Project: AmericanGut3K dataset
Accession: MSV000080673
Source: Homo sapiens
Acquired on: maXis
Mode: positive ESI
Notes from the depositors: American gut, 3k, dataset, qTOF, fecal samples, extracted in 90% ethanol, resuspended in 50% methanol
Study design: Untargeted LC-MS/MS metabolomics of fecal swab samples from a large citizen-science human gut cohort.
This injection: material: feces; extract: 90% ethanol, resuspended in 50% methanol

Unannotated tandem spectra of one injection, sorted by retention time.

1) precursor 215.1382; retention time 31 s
minor [4-15%] | 107.0215 117.0735 123.0828 128.0312 151.0402 153.0528 182.0798 193.0367
dominant [above 50% of base peak] | 116.0680 215.1367

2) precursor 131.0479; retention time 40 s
minor [4-15%] | 113.0642 117.0147 128.0408 129.0349
major [15-50%] | 86.0933 131.0466
dominant [above 50% of base peak] | 103.0525

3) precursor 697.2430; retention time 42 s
minor [4-15%] | 89.0391 138.0521 329.1467 376.9313
major [15-50%] | 162.0528 167.0912 208.0638 273.1072 370.1107
dominant [above 50% of base peak] | 166.0853

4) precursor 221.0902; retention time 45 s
minor [4-15%] | 185.0785 186.1335
major [15-50%] | 130.0605 132.0417 133.0450 135.0434 158.0593 176.1183
dominant [above 50% of base peak] | 175.0863 221.0936

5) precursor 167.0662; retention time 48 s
minor [4-15%] | 121.0829 149.0579 167.0673
dominant [above 50% of base peak] | 120.0795

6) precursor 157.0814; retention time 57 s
trace [below 4%] | 111.9833
minor [4-15%] | 84.9570 95.0480 97.0640 110.9773 112.0748 127.0888 131.0355 140.0580
dominant [above 50% of base peak] | 157.0821

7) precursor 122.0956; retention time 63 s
minor [4-15%] | 106.0714 119.0352 119.0802
dominant [above 50% of base peak] | 105.0682 122.0945

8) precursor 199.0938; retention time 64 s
minor [4-15%] | 85.0643 111.0827 128.0398 153.0918 158.9608 165.0545 181.0851 191.0919 191.9413
dominant [above 50% of base peak] | 199.0932

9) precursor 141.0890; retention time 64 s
minor [4-15%] | 81.0171 97.9975 119.0325 123.0778 132.9594
major [15-50%] | 88.0225 113.9630 131.9717
dominant [above 50% of base peak] | 97.0636 141.0908

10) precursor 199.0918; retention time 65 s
minor [4-15%] | 149.0694 157.0659 158.9612 162.0673 163.1066 175.0223 188.1142
major [15-50%] | 138.0436 139.0731
dominant [above 50% of base peak] | 199.0953

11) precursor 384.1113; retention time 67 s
minor [4-15%] | 136.0490 147.0638 188.0582 192.0506 207.0629 250.0369 261.0139
major [15-50%] | 199.0941
dominant [above 50% of base peak] | 252.0719 384.1164

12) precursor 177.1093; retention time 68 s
minor [4-15%] | 95.0841 107.0231 120.9959 139.0303 142.0963 154.0367 156.0746
major [15-50%] | 97.0665 159.0999
dominant [above 50% of base peak] | 141.0891

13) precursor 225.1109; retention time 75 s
minor [4-15%] | 123.0410 123.1163 141.9566 165.1147 179.0610 187.9550 201.0391 206.0272 206.0757
dominant [above 50% of base peak] | 225.1102

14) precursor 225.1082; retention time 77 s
minor [4-15%] | 155.0729 159.9737 182.9015 183.0625 197.1476 199.0376 203.0258 206.0004 207.0992
dominant [above 50% of base peak] | 225.1095

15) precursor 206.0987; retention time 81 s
trace [below 4%] | 147.0651
minor [4-15%] | 118.0631 132.0798 143.0695 144.0780 159.0903 189.0713 206.0971
major [15-50%] | 146.0591
dominant [above 50% of base peak] | 188.0702

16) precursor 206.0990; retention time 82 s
minor [4-15%] | 118.0640 132.0782 144.0790 147.0623 159.0896 170.0589 189.0727
major [15-50%] | 146.0581
dominant [above 50% of base peak] | 188.0697

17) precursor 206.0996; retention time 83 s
trace [below 4%] | 143.0722 147.0615
minor [4-15%] | 118.0648 132.0786 144.0796 159.0924 170.0564 189.0744
major [15-50%] | 146.0591
dominant [above 50% of base peak] | 188.0694

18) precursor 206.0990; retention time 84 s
trace [below 4%] | 132.0789 143.0724
minor [4-15%] | 118.0636 159.0908 170.0589 189.0734
major [15-50%] | 144.0796 146.0585
dominant [above 50% of base peak] | 188.0696

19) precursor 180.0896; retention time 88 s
minor [4-15%] | 105.0673 125.0952 137.0581 143.1039 151.0374 151.0767 172.0885
major [15-50%] | 144.0635
dominant [above 50% of base peak] | 171.0842 180.0902

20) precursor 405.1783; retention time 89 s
minor [4-15%] | 168.8414 172.1182 205.0861 246.0723 255.0608 301.1161
major [15-50%] | 188.0719 217.0754
dominant [above 50% of base peak] | 245.0689 263.0818

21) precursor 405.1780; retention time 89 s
minor [4-15%] | 205.0928 218.0740 264.0799 360.1774
major [15-50%] | 199.0612 217.0741 359.1653 405.1733
dominant [above 50% of base peak] | 245.0676 263.0798

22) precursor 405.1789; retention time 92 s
major [15-50%] | 199.0619 235.0871 243.1170 261.0555 359.1667 403.1467 403.6604
dominant [above 50% of base peak] | 217.0729 245.0678 263.0819

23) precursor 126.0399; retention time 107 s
minor [4-15%] | 85.0247 85.0625 102.9550 102.9704 116.9649 120.9773
major [15-50%] | 81.0688 97.0642 115.0269
dominant [above 50% of base peak] | 84.9586

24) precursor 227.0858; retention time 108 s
minor [4-15%] | 144.9616 151.0739 154.0844 157.9885 163.9353 186.9457 204.9632 207.0794
dominant [above 50% of base peak] | 86.0951 116.0698

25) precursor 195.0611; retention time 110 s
minor [4-15%] | 87.0238 126.0230 137.9541 151.0920 168.0362 177.0296 177.1135 179.0696 186.1146
dominant [above 50% of base peak] | 195.0610

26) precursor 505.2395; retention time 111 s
minor [4-15%] | 218.1509 265.1313 301.1324 475.0389
major [15-50%] | 168.0662 186.0797 205.0933 225.0882
dominant [above 50% of base peak] | 138.0552 204.0863

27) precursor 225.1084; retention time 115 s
minor [4-15%] | 84.0805 86.0964 99.0421 133.1028 149.0918 162.0535 179.0616 198.9727 215.0235
dominant [above 50% of base peak] | 225.1064

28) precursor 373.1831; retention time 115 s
minor [4-15%] | 116.0689 169.0881 196.0597 212.0388 213.1061 280.0751 300.1690 309.7531 371.1711
dominant [above 50% of base peak] | 373.1853

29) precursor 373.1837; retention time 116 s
minor [4-15%] | 96.0428 128.0388 147.0747 195.0746 204.0786 245.1197 282.0418 361.1479 371.1641
dominant [above 50% of base peak] | 373.1846

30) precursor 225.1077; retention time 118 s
minor [4-15%] | 113.0563 138.1277 147.0747 148.9970 153.9804 170.0521 177.0959 184.0643 198.8359
dominant [above 50% of base peak] | 225.1084

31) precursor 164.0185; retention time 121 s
minor [4-15%] | 77.0040 90.0009 104.0489 106.0334 111.0751 137.0537 137.0959 140.0410
dominant [above 50% of base peak] | 105.0353 164.0188

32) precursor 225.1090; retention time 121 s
trace [below 4%] | 86.0957 123.0699 144.0992 190.9641 208.0591 208.1707 221.0351
minor [4-15%] | 223.0977
major [15-50%] | 126.0541
dominant [above 50% of base peak] | 225.1094

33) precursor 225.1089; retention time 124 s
trace [below 4%] | 84.9581 85.0271 86.0982 126.0522 143.9662 184.9766 207.0953 208.1408
minor [4-15%] | 223.0918
dominant [above 50% of base peak] | 225.1091

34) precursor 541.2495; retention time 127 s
minor [4-15%] | 126.0531 144.0652 168.0641 205.0881 290.1732 303.0842 430.7078
major [15-50%] | 138.0533 186.0736
dominant [above 50% of base peak] | 204.0856

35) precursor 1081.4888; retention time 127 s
minor [4-15%] | 497.2367 878.4240
major [15-50%] | 357.1843 532.2769 561.2908 675.3235 676.3223 860.3924 1063.4781
dominant [above 50% of base peak] | 1081.4910

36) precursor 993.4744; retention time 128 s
minor [4-15%] | 344.1918 519.2791 585.2885 612.2949 647.3439
major [15-50%] | 171.1098 629.3215 790.3950 975.4669
dominant [above 50% of base peak] | 993.4771

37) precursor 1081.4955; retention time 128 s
major [15-50%] | 195.1121 371.1989 400.2194 561.2786 675.3250 676.3158 677.3269 860.4088 1063.4937
dominant [above 50% of base peak] | 1081.4922

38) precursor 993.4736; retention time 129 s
minor [4-15%] | 144.0632 377.2007 519.2701 629.3376
major [15-50%] | 138.0536 486.2688 791.3956 975.4738
dominant [above 50% of base peak] | 790.3937 993.4798

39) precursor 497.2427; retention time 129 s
major [15-50%] | 126.0518 143.0817 144.0620 299.1448 329.1378 417.2072 488.2344 488.7417
dominant [above 50% of base peak] | 138.0539 186.0745

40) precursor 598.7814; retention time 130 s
minor [4-15%] | 205.0877 245.1126 486.2238
major [15-50%] | 126.0529 144.0636 168.0673 186.0743 222.0932
dominant [above 50% of base peak] | 138.0530 204.0859

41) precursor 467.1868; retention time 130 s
minor [4-15%] | 86.0910 177.0807 189.0454 225.1041 267.1122 285.1512 341.4086 405.6653 449.2021
dominant [above 50% of base peak] | 467.1878

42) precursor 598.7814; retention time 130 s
minor [4-15%] | 205.0881 222.0965 589.7745 590.2743
major [15-50%] | 126.0545 144.0646 168.0651 186.0735
dominant [above 50% of base peak] | 138.0538 204.0859

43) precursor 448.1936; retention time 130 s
minor [4-15%] | 126.0632 201.1237 235.0976 301.1399 316.1097 406.1726
major [15-50%] | 260.1199 302.1253
dominant [above 50% of base peak] | 259.1184 448.1937

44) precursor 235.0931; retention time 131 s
minor [4-15%] | 86.0948 111.0714 157.0848 159.0729 167.0305 190.0742 207.0562
major [15-50%] | 181.1185 217.1002
dominant [above 50% of base peak] | 235.0909

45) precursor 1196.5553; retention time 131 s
minor [4-15%] | 186.0765 647.3239 791.4031
major [15-50%] | 486.2557 519.2771 790.3987 975.4573 1178.5459 1179.5568
dominant [above 50% of base peak] | 1196.5505

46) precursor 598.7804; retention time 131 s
minor [4-15%] | 144.0645 205.0886 222.0918 589.7828 590.2880
major [15-50%] | 126.0543 138.0534 168.0654 186.0775
dominant [above 50% of base peak] | 204.0861

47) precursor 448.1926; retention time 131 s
minor [4-15%] | 215.1374 258.0664 260.1234 285.0255 287.0153 301.1379 302.1249 406.1747
major [15-50%] | 259.1160
dominant [above 50% of base peak] | 448.1955

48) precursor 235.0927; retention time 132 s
minor [4-15%] | 79.0531 163.0879 181.0930 207.0515 212.1236 213.0566 225.0320 226.0007
major [15-50%] | 157.0866
dominant [above 50% of base peak] | 235.0949

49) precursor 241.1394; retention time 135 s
minor [4-15%] | 121.0612 127.0051 135.0803 167.1068 175.0389 181.0510 182.0547 197.1081 225.1001
dominant [above 50% of base peak] | 241.1393

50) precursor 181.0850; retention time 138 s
minor [4-15%] | 83.0483 105.0476 109.0954 111.0790 117.0568 121.0581 152.0427
major [15-50%] | 135.0760 163.0757
dominant [above 50% of base peak] | 181.0835

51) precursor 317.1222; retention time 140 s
major [15-50%] | 102.0900 182.0582 185.0797 227.0900 263.0878
dominant [above 50% of base peak] | 144.0425 194.0568 197.0789 209.0782 281.0992

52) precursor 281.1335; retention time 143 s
minor [4-15%] | 84.0810 111.0374 137.0262 139.0901 201.1306 209.0311 223.0620 265.1399
major [15-50%] | 86.0943
dominant [above 50% of base peak] | 281.1341

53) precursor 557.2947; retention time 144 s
minor [4-15%] | 133.0601 187.1044 197.1254 213.0887 242.1436 252.1216 283.1520 297.1304 557.2886
dominant [above 50% of base peak] | 230.1120

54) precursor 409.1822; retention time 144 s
minor [4-15%] | 203.0737 209.0846 210.0171 261.0252 264.0814 335.6739 366.1508 407.1850
major [15-50%] | 391.1924
dominant [above 50% of base peak] | 409.1813

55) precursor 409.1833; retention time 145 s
minor [4-15%] | 130.0636 162.0198 190.0694 255.0672 328.2135 352.1999 391.2006 407.1914
major [15-50%] | 110.0712
dominant [above 50% of base peak] | 409.1843

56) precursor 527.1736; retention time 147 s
minor [4-15%] | 213.1634 220.0717 220.1031 267.1146 281.1390 283.1507 329.0828 348.1263 525.1512
dominant [above 50% of base peak] | 527.1741

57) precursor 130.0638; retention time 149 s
trace [below 4%] | 128.0394
minor [4-15%] | 91.0253 119.0386 124.0525
dominant [above 50% of base peak] | 130.0642

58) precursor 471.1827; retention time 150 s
minor [4-15%] | 243.0829 271.0361 283.1131 284.1541 324.0881 469.1602 469.2407
major [15-50%] | 283.1520
dominant [above 50% of base peak] | 162.0370 471.1835

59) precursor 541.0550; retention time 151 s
minor [4-15%] | 177.0213 181.0486 269.1382 273.0369 279.1186
major [15-50%] | 156.0099 272.0394 281.1340
dominant [above 50% of base peak] | 271.0294 283.1519

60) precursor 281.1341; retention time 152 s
trace [below 4%] | 126.0513 165.0933 191.1064 270.0787
minor [4-15%] | 193.0879 206.0769 223.0278 263.0623
major [15-50%] | 265.1408
dominant [above 50% of base peak] | 281.1337
